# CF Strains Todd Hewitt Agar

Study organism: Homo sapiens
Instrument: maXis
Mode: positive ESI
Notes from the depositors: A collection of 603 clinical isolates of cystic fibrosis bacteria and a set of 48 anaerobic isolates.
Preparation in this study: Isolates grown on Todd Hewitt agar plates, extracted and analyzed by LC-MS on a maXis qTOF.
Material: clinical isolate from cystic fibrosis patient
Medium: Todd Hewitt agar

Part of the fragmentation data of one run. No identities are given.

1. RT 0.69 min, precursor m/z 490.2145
peak 203.1031 1000; peak 217.0820 334; peak 189.0882 194; peak 274.1439 173; peak 171.0787 161; peak 204.1072 157; peak 141.1019 138; peak 169.0981 109; peak 201.1224 104; peak 211.1022 100

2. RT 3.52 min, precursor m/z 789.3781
peak 327.1664 1000; peak 212.1031 375; peak 244.1290 248; peak 328.1691 209; peak 350.1327 147; peak 789.3789 145; peak 229.1548 128; peak 504.2425 123; peak 230.1168 112; peak 230.1601 109

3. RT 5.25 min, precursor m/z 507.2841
peak 191.0225 1000; peak 131.0024 480; peak 149.0125 346; peak 209.0321 273; peak 245.1031 198; peak 227.0985 123; peak 228.9824 100; peak 192.0334 91; peak 337.1530 91; peak 236.0983 89

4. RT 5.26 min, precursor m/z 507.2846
peak 191.0217 1000; peak 131.0023 482; peak 149.0125 290; peak 209.0345 184; peak 287.1198 175; peak 337.1519 170; peak 167.0227 164; peak 145.0095 143; peak 372.9837 125; peak 212.1987 123

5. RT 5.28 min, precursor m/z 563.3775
peak 563.3770 1000; peak 301.0918 177; peak 268.9693 174; peak 241.1123 172; peak 191.0302 159; peak 149.0114 154; peak 462.1717 150; peak 260.0079 148; peak 102.0938 145; peak 264.1400 141

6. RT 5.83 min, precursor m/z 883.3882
peak 453.1880 1000; peak 454.1869 347; peak 650.0032 106; peak 419.5063 102; peak 289.0619 98; peak 627.9094 98; peak 762.6744 98; peak 130.9995 95; peak 211.2091 93; peak 384.1451 93

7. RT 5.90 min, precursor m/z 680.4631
peak 680.4594 1000; peak 586.0377 217; peak 544.1106 213; peak 134.9933 210; peak 378.2890 210; peak 276.9207 203; peak 151.0070 200; peak 639.9932 193; peak 240.2460 187; peak 187.0319 183

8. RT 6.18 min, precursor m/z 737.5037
peak 737.5016 1000; peak 437.1918 393; peak 438.1949 164; peak 184.0752 115; peak 597.4630 105; peak 318.1670 99; peak 213.2042 97; peak 436.2994 88; peak 136.0320 86; peak 211.1310 86

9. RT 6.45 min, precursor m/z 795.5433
peak 795.5439 1000; peak 163.0542 99; peak 438.8285 97; peak 176.0592 94; peak 678.4890 92; peak 433.1502 89; peak 528.8973 89; peak 53.9778 87; peak 152.1524 86; peak 277.0297 84

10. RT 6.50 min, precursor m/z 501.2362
peak 335.1523 1000; peak 409.1891 545; peak 353.1635 540; peak 317.1430 295; peak 336.1535 236; peak 354.1636 191; peak 410.1951 161; peak 318.1475 128; peak 458.1592 114; peak 391.1318 107

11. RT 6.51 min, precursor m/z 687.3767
peak 409.1888 1000; peak 335.1581 243; peak 353.1641 207; peak 410.1925 201; peak 411.1894 79; peak 594.1158 78; peak 550.5093 76; peak 342.2433 71; peak 409.2394 70; peak 354.1672 68

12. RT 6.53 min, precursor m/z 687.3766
peak 409.1904 1000; peak 410.1943 424; peak 335.1545 320; peak 353.1682 230; peak 317.1392 202; peak 336.1536 159; peak 519.0731 138; peak 595.3292 123; peak 230.0256 118; peak 460.1913 117

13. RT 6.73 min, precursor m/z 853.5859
peak 853.5841 1000; peak 274.9755 131; peak 346.1602 120; peak 219.0054 111; peak 118.0927 109; peak 708.9494 109; peak 117.0866 104; peak 372.1776 104; peak 579.2811 102; peak 533.6810 100

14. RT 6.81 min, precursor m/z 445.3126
peak 445.3137 1000; peak 131.0015 212; peak 263.1420 163; peak 239.0603 159; peak 131.1199 140; peak 115.0358 138; peak 281.0168 138; peak 353.2370 138; peak 209.0533 133; peak 274.0656 126

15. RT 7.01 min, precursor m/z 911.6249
peak 911.6273 1000; peak 487.2361 269; peak 773.0251 186; peak 100.9421 182; peak 175.1281 160; peak 233.1655 139; peak 234.1835 137; peak 292.2104 137; peak 117.0918 134; peak 299.2560 134

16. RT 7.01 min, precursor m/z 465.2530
peak 385.2924 1000; peak 386.2925 316; peak 95.0489 127; peak 197.9831 121; peak 385.3501 112; peak 209.0767 110; peak 92.0571 108; peak 194.0034 107; peak 334.9420 105; peak 151.0095 96

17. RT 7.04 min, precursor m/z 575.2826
peak 575.2827 1000; peak 526.5129 134; peak 131.0063 123; peak 279.2340 119; peak 323.0043 119; peak 89.0587 114; peak 275.1037 103; peak 456.3414 103; peak 79.9326 101; peak 112.0281 96

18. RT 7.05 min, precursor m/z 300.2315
peak 300.2323 1000; peak 159.0682 786; peak 172.0759 537; peak 184.0757 370; peak 160.0725 130; peak 298.2178 129; peak 170.9920 98; peak 173.0848 87; peak 235.1304 84; peak 78.8804 83

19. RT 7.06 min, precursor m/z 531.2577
peak 531.2538 1000; peak 286.9803 130; peak 134.0914 126; peak 411.3139 118; peak 176.9913 112; peak 306.0723 110; peak 443.1944 110; peak 133.0873 108; peak 399.0298 108; peak 104.9904 105

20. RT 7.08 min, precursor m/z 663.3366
peak 663.3373 1000; peak 523.5526 124; peak 661.4537 100; peak 543.4021 86; peak 165.0554 76; peak 611.3235 76; peak 269.1553 70; peak 503.2929 64; peak 607.3929 64; peak 570.3350 63

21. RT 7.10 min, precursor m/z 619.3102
peak 619.3108 1000; peak 539.3486 127; peak 499.3610 126; peak 499.3961 73; peak 327.1442 72; peak 372.9297 70; peak 244.9924 67; peak 457.1851 67; peak 209.0796 66; peak 369.9564 64

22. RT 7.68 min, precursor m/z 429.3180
peak 429.3180 1000; peak 427.2044 165; peak 231.0849 86; peak 184.9712 76; peak 264.1400 75; peak 161.9897 71; peak 291.9048 71; peak 341.3134 71; peak 163.0185 69; peak 313.1358 69

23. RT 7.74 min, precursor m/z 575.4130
peak 575.4122 1000; peak 131.0020 176; peak 482.9308 125; peak 434.8813 105; peak 466.9839 100; peak 165.0197 98; peak 365.0711 98; peak 401.2335 91; peak 433.7172 91; peak 374.7978 90

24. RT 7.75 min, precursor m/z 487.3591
peak 487.3589 1000; peak 140.0776 176; peak 271.0175 176; peak 286.0956 162; peak 477.9545 162; peak 299.2115 150; peak 276.0411 148; peak 327.1623 136; peak 178.1252 121; peak 329.1970 121

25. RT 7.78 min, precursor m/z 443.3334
peak 443.3345 1000; peak 165.0861 216; peak 177.0762 151; peak 282.9505 145; peak 218.0415 134; peak 195.0961 132; peak 383.3006 120; peak 147.0344 118; peak 135.0011 114; peak 218.7703 114

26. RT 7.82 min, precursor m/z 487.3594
peak 487.3593 1000; peak 485.3748 94; peak 319.9957 81; peak 191.0794 76; peak 246.9376 73; peak 279.1341 73; peak 338.8970 73; peak 108.0659 70; peak 243.2807 70; peak 370.9698 70

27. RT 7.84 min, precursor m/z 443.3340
peak 443.3353 1000; peak 305.9024 94; peak 151.1462 90; peak 306.9812 86; peak 284.2729 78; peak 397.2654 72; peak 340.3142 70; peak 227.1493 69; peak 102.0558 68; peak 110.0591 65

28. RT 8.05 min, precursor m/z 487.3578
peak 487.3624 1000; peak 117.0532 250; peak 249.8706 208; peak 132.1055 182; peak 243.2874 182; peak 261.0092 169; peak 322.0122 156; peak 199.0196 153; peak 233.9708 146; peak 243.1510 143

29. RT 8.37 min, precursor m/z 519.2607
peak 519.2604 1000; peak 503.4137 211; peak 363.1716 181; peak 292.2276 159; peak 306.3683 150; peak 471.3067 150; peak 313.2050 140; peak 348.1899 140; peak 277.2249 138; peak 309.1297 133

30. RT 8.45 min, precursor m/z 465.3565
peak 465.3557 1000; peak 369.3631 78; peak 225.1647 70; peak 242.2843 69; peak 248.1553 67; peak 183.0625 62; peak 321.2287 60; peak 177.1295 58; peak 353.2335 57; peak 403.3116 57

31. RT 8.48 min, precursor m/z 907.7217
peak 465.3550 1000; peak 466.3607 215; peak 467.3617 120; peak 353.2799 68; peak 465.4176 48; peak 463.7855 46; peak 205.0582 44; peak 319.9401 42; peak 599.4980 42; peak 242.1791 38

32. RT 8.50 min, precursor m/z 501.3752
peak 501.3737 1000; peak 206.1923 135; peak 208.0950 112; peak 146.0934 111; peak 164.9277 109; peak 111.0414 107; peak 199.1290 104; peak 291.1989 104; peak 262.8590 102; peak 463.3384 102

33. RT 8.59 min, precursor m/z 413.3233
peak 413.3226 1000; peak 103.0422 104; peak 277.2514 97; peak 284.1891 97; peak 411.2702 93; peak 51.0536 88; peak 119.0836 88; peak 120.0902 85; peak 135.1203 76; peak 395.4053 76

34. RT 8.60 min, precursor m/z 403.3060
peak 171.1372 1000; peak 86.0954 255; peak 172.1398 187; peak 173.1435 133; peak 193.0938 112; peak 213.1582 94; peak 95.0528 89; peak 101.0581 84; peak 331.1042 82; peak 401.2574 79

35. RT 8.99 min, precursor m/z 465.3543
peak 465.3575 1000; peak 203.0277 128; peak 237.0798 119; peak 463.4170 105; peak 93.0729 100; peak 353.2271 100; peak 371.4037 98; peak 277.2119 96; peak 177.1081 91; peak 191.1047 87

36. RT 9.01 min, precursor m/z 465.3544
peak 465.3540 1000; peak 353.2345 108; peak 391.3637 64; peak 121.0987 62; peak 240.0886 62; peak 107.9689 61; peak 316.7506 61; peak 124.0788 59; peak 209.1170 57; peak 318.9693 57

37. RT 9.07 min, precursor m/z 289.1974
peak 175.0639 1000; peak 188.0702 374; peak 147.0660 342; peak 146.0605 256; peak 289.1978 234; peak 189.0735 198; peak 130.0344 154; peak 176.0671 144; peak 161.0473 120; peak 186.0542 94

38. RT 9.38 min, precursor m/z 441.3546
peak 441.3542 1000; peak 154.0589 166; peak 107.0540 159; peak 130.0913 140; peak 183.0623 136; peak 202.0490 136; peak 263.8338 136; peak 165.1655 133; peak 221.1910 131; peak 353.2348 120

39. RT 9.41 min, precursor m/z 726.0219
peak 685.4384 1000; peak 686.4407 476; peak 687.4391 322; peak 175.1355 234; peak 273.1880 220; peak 579.5208 205; peak 724.4363 181; peak 201.1118 177; peak 551.5092 170; peak 312.3019 162

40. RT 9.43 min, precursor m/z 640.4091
peak 640.4105 1000; peak 637.4069 366; peak 200.1149 354; peak 591.7200 216; peak 638.0833 210; peak 229.1420 207; peak 510.3275 204; peak 411.0002 201; peak 268.1194 195; peak 443.3124 189

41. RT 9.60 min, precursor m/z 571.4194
peak 571.4206 1000; peak 312.3300 228; peak 117.0942 188; peak 299.2394 176; peak 567.8649 157; peak 425.4934 150; peak 171.0210 145; peak 217.2176 145; peak 284.1446 145; peak 405.0295 138

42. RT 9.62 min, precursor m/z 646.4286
peak 646.4308 1000; peak 586.4055 224; peak 280.1535 218; peak 234.1494 180; peak 474.2881 136; peak 534.3053 115; peak 587.4132 111; peak 235.1497 91; peak 216.1004 87; peak 589.3847 78

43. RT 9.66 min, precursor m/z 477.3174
peak 477.3177 1000; peak 153.0545 241; peak 365.1904 224; peak 311.2968 152; peak 95.0857 140; peak 100.0771 130; peak 275.1301 123; peak 443.0648 121; peak 134.0178 106; peak 457.4016 106

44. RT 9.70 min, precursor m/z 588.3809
peak 588.3862 1000; peak 184.8880 258; peak 199.1260 208; peak 177.1236 126; peak 264.1852 126; peak 132.0995 123; peak 206.1437 114; peak 173.0780 108; peak 287.8230 105; peak 269.0932 103

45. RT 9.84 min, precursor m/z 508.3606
peak 149.0243 1000; peak 118.0856 273; peak 150.0275 175; peak 68.9657 155; peak 167.0430 153; peak 114.0932 139; peak 148.9811 133; peak 252.1537 133; peak 284.1618 125; peak 133.0804 122

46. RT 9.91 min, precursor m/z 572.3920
peak 572.3921 1000; peak 461.2953 970; peak 462.2923 857; peak 331.2344 752; peak 177.0878 639; peak 251.1289 594; peak 332.2358 579; peak 306.2045 564; peak 346.7962 564; peak 169.0919 542

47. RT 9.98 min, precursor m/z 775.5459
peak 186.1245 1000; peak 117.0896 453; peak 244.1677 414; peak 291.2183 393; peak 233.1759 299; peak 175.1322 228; peak 389.2421 198; peak 157.1059 179; peak 115.0764 172; peak 486.8789 172

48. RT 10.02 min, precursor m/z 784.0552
peak 234.1714 1000; peak 663.4551 888; peak 380.1660 847; peak 186.1247 765; peak 418.2900 765; peak 331.7336 724; peak 99.0833 714; peak 244.1611 714; peak 214.1547 704; peak 124.0876 673

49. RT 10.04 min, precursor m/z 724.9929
peak 229.1420 1000; peak 685.4334 910; peak 87.0446 700; peak 203.1276 629; peak 724.9955 610; peak 683.4643 562; peak 686.4365 532; peak 258.1642 528; peak 164.0085 524; peak 580.5310 509

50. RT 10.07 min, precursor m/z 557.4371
peak 557.4362 1000; peak 490.5388 82; peak 554.3649 77; peak 480.6867 76; peak 384.1292 74; peak 443.3029 73; peak 459.2908 72; peak 554.7000 72; peak 128.9009 67; peak 242.9273 66

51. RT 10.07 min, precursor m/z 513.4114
peak 513.4105 1000; peak 283.2607 171; peak 256.2672 102; peak 281.8608 85; peak 381.8029 78; peak 102.0917 70; peak 184.8907 70; peak 246.7251 68; peak 341.2468 68; peak 175.0106 67

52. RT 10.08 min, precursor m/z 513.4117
peak 513.4106 1000; peak 283.2619 80; peak 256.2630 45; peak 176.0614 44; peak 359.1086 34; peak 135.0021 31; peak 493.4047 31; peak 469.3182 30; peak 284.8120 29; peak 433.2856 29

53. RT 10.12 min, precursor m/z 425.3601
peak 425.3610 1000; peak 196.1190 70; peak 107.0845 65; peak 173.9315 56; peak 328.8216 54; peak 423.2401 54; peak 171.8326 51; peak 378.6827 49; peak 395.2980 49; peak 381.2906 48

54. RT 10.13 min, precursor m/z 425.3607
peak 425.3606 1000; peak 378.0414 46; peak 131.0907 40; peak 334.3097 32; peak 104.8847 29; peak 159.1208 29; peak 423.2089 29; peak 220.2713 28; peak 197.0140 28; peak 381.2602 27

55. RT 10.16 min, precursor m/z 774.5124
peak 774.5129 1000; peak 772.4950 305; peak 771.5054 281; peak 515.3748 139; peak 719.4683 138; peak 714.5074 129; peak 334.1629 127; peak 662.3783 123; peak 362.2392 122; peak 87.0424 116

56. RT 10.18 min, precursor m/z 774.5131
peak 774.5128 1000; peak 772.4869 245; peak 715.4919 206; peak 87.0423 192; peak 117.0906 179; peak 714.4890 178; peak 771.0024 178; peak 194.9988 174; peak 772.0144 169; peak 712.4666 155

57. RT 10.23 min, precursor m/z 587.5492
peak 587.5502 1000; peak 211.0623 292; peak 531.3618 267; peak 177.0904 217; peak 353.2320 166; peak 307.1144 164; peak 479.2597 154; peak 501.3299 148; peak 391.2803 146; peak 193.1276 142

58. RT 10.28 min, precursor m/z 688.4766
peak 688.4773 1000; peak 628.4523 208; peak 549.4907 168; peak 686.4540 127; peak 308.1475 125; peak 685.4313 116; peak 272.1299 103; peak 551.5019 97; peak 516.3262 94; peak 576.3484 94

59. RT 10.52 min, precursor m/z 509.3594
peak 509.3574 1000; peak 397.2324 293; peak 283.2621 255; peak 256.2647 230; peak 245.8612 161; peak 285.1187 159; peak 188.8848 143; peak 454.4054 143; peak 466.3048 143; peak 336.8219 136

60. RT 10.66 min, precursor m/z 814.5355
peak 814.5385 1000; peak 200.1206 631; peak 87.0457 432; peak 258.1692 371; peak 319.2058 310; peak 203.1283 296; peak 812.5602 271; peak 287.1785 211; peak 229.1464 205; peak 204.1284 194

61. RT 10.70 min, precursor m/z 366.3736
peak 79.0536 1000; peak 324.3285 908; peak 324.6754 869; peak 204.0997 829; peak 111.0792 816; peak 97.0655 737; peak 252.0500 737; peak 109.1019 724; peak 97.1145 697; peak 135.1203 671

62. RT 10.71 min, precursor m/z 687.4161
peak 687.4117 1000; peak 164.0050 194; peak 685.4344 183; peak 545.4977 112; peak 182.0844 109; peak 617.5229 108; peak 226.9606 102; peak 546.3338 99; peak 509.2377 95; peak 684.4554 95

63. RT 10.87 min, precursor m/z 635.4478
peak 635.4491 1000; peak 633.4316 618; peak 521.3062 208; peak 523.3312 207; peak 524.3326 153; peak 411.2008 126; peak 409.1817 94; peak 161.0170 90; peak 191.1098 90; peak 632.4379 85

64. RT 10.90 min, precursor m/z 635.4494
peak 635.4482 1000; peak 633.4360 428; peak 521.2994 148; peak 523.3152 144; peak 524.3155 80; peak 410.2673 79; peak 522.3060 78; peak 447.0165 72; peak 511.7940 68; peak 242.8507 56

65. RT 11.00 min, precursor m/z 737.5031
peak 735.5018 1000; peak 164.0086 504; peak 577.5224 394; peak 737.5024 382; peak 734.5034 347; peak 239.0918 337; peak 733.4888 292; peak 221.0760 252; peak 647.4166 214; peak 599.5068 207

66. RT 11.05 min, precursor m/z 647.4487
peak 647.4461 1000; peak 211.0613 427; peak 229.0725 270; peak 193.0515 171; peak 535.3198 146; peak 304.1588 144; peak 475.2991 130; peak 536.3358 103; peak 212.0658 101; peak 587.4355 99

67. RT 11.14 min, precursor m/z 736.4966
peak 736.4902 1000; peak 164.0080 962; peak 239.0911 930; peak 575.5056 810; peak 733.4915 740; peak 257.0985 684; peak 734.4777 614; peak 734.5386 449; peak 222.0897 443; peak 617.5554 437

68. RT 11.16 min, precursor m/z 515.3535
peak 515.3555 1000; peak 283.2615 266; peak 256.2616 251; peak 176.0679 240; peak 102.0916 175; peak 162.0475 175; peak 124.0918 162; peak 304.9738 162; peak 471.2838 146; peak 90.9729 138

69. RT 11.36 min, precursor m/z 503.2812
peak 503.2817 1000; peak 457.2740 197; peak 176.0636 188; peak 399.2309 137; peak 162.9955 133; peak 461.3171 130; peak 501.3199 128; peak 321.1491 121; peak 305.1791 119; peak 411.4067 119

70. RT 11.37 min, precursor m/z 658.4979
peak 658.5015 1000; peak 656.4860 618; peak 544.3679 303; peak 546.3734 239; peak 549.3286 157; peak 179.0681 130; peak 545.3571 122; peak 288.2371 119; peak 90.9769 117; peak 656.4151 105

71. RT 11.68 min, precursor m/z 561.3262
peak 561.3270 1000; peak 559.3854 485; peak 559.5182 282; peak 515.3126 210; peak 449.2816 156; peak 326.8760 102; peak 310.3095 100; peak 532.7924 100; peak 527.0767 98; peak 558.4954 98

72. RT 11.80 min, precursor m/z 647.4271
peak 608.4177 1000; peak 609.4211 350; peak 647.4352 204; peak 134.0196 72; peak 235.1233 63; peak 226.9551 61; peak 237.1397 60; peak 208.8891 56; peak 235.1601 56; peak 585.5533 55

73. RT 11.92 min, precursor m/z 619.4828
peak 619.4807 1000; peak 616.6952 241; peak 216.9593 191; peak 267.0475 161; peak 241.1484 159; peak 162.0834 154; peak 573.4682 154; peak 135.0323 152; peak 174.0824 152; peak 210.0947 152

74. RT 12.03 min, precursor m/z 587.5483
peak 587.5494 1000; peak 585.5334 282; peak 80.9455 196; peak 90.9752 133; peak 355.0866 131; peak 97.9863 120; peak 585.4894 120; peak 315.1963 118; peak 302.1799 116; peak 553.3355 116

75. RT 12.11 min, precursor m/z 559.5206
peak 559.5203 1000; peak 226.9540 174; peak 169.0878 136; peak 353.2363 136; peak 176.0865 134; peak 177.0692 132; peak 90.9766 130; peak 163.0017 130; peak 204.0581 130; peak 135.0101 121

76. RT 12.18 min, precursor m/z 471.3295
peak 471.3336 1000; peak 425.3270 184; peak 176.0632 154; peak 135.0050 145; peak 204.9899 145; peak 283.1517 140; peak 429.9216 124; peak 197.0645 121; peak 422.0318 121; peak 469.2126 121

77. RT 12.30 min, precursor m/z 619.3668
peak 619.3641 1000; peak 135.0023 321; peak 616.5874 255; peak 573.3781 246; peak 226.9544 236; peak 216.9249 229; peak 110.1091 195; peak 176.0380 183; peak 243.1012 166; peak 561.2137 159

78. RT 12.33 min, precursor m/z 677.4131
peak 677.4137 1000; peak 176.0699 293; peak 175.0381 232; peak 675.5270 185; peak 162.0474 164; peak 663.4384 164; peak 134.0186 159; peak 344.7911 159; peak 585.5349 159; peak 270.9785 141

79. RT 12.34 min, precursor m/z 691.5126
peak 691.5152 1000; peak 689.4995 506; peak 689.4508 187; peak 579.3860 138; peak 577.3696 120; peak 176.0653 96; peak 352.8965 92; peak 226.9515 72; peak 541.8060 68; peak 580.4006 68

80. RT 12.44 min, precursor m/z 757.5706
peak 757.5695 1000; peak 299.0656 773; peak 359.0385 268; peak 691.4990 259; peak 355.0714 256; peak 415.0263 240; peak 420.8971 215; peak 167.0558 194; peak 689.4830 173; peak 227.0747 169

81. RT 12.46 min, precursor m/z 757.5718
peak 757.5746 1000; peak 360.0348 255; peak 503.1017 197; peak 355.0671 195; peak 299.0666 171; peak 691.5297 161; peak 359.0302 159; peak 299.1262 157; peak 504.0975 157; peak 415.0361 145

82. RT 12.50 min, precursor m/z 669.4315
peak 669.4317 1000; peak 226.9549 399; peak 667.5031 290; peak 362.9219 230; peak 200.9568 224; peak 133.0899 167; peak 618.4225 162; peak 293.2007 149; peak 430.9203 147; peak 158.1169 143

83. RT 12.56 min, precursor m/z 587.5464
peak 587.5442 1000; peak 226.9522 360; peak 158.9616 236; peak 244.3081 191; peak 335.1964 191; peak 176.0686 185; peak 216.9200 185; peak 254.9836 177; peak 107.9667 166; peak 156.9936 166

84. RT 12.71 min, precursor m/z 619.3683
peak 619.3605 1000; peak 615.5740 180; peak 617.5807 177; peak 277.2144 155; peak 617.6160 155; peak 573.3535 148; peak 292.1455 146; peak 90.9779 144; peak 199.0248 144; peak 302.0131 135

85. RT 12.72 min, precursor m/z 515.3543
peak 515.3524 1000; peak 175.0349 351; peak 257.2676 250; peak 176.0697 215; peak 513.3356 211; peak 283.2615 194; peak 469.3158 186; peak 123.0405 167; peak 244.0604 157; peak 212.1091 136

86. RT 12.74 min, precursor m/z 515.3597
peak 515.3566 1000; peak 175.0392 189; peak 256.2656 171; peak 176.0681 124; peak 257.2758 116; peak 427.2721 111; peak 284.3141 108; peak 513.5173 99; peak 469.3771 96; peak 283.2613 95

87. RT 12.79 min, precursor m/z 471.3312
peak 471.3315 1000; peak 428.2771 111; peak 132.9942 103; peak 182.8963 103; peak 237.2248 102; peak 156.0822 89; peak 287.1878 89; peak 469.2832 89; peak 184.8912 85; peak 469.3820 85

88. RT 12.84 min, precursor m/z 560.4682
peak 515.3173 1000; peak 448.9426 646; peak 470.3313 583; peak 469.4655 562; peak 457.2815 552; peak 200.9565 448; peak 557.4232 448; peak 516.3278 437; peak 458.2697 375; peak 555.2675 354

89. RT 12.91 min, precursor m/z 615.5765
peak 615.5757 1000; peak 176.0659 170; peak 606.8143 137; peak 276.1102 131; peak 306.9354 127; peak 613.3640 127; peak 582.3558 123; peak 296.9083 121; peak 309.1020 117; peak 162.0452 113

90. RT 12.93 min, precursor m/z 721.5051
peak 685.4301 1000; peak 577.5173 245; peak 578.5224 222; peak 226.9525 211; peak 387.2367 136; peak 612.7731 136; peak 144.0769 131; peak 463.2442 131; peak 184.1741 124; peak 551.3246 124

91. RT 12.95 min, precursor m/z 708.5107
peak 663.4534 1000; peak 608.3932 900; peak 552.3291 878; peak 495.2639 803; peak 551.3278 738; peak 607.3966 651; peak 496.2673 362; peak 664.4570 313; peak 301.1228 203; peak 419.2745 197

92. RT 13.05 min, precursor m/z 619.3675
peak 619.3621 1000; peak 617.3970 165; peak 616.5895 144; peak 90.9769 125; peak 483.0042 104; peak 573.4291 104; peak 158.9726 102; peak 220.9894 102; peak 366.9797 100; peak 551.9742 97

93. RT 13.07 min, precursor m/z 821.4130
peak 685.4381 1000; peak 686.4363 628; peak 517.9461 104; peak 160.1104 91; peak 162.0151 91; peak 696.9487 91; peak 688.4515 90; peak 157.0837 87; peak 203.1381 87; peak 319.3958 87

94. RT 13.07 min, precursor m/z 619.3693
peak 619.3698 1000; peak 216.9227 196; peak 109.0998 194; peak 243.9360 169; peak 616.5858 167; peak 508.7041 164; peak 617.5114 164; peak 318.9128 156; peak 184.8876 153; peak 617.3942 151

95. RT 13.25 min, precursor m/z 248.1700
peak 124.0873 1000; peak 125.0924 223; peak 107.0606 178; peak 148.0881 84; peak 108.0618 71; peak 165.1111 68; peak 182.1914 66; peak 95.0605 55; peak 214.1110 53; peak 189.1226 45
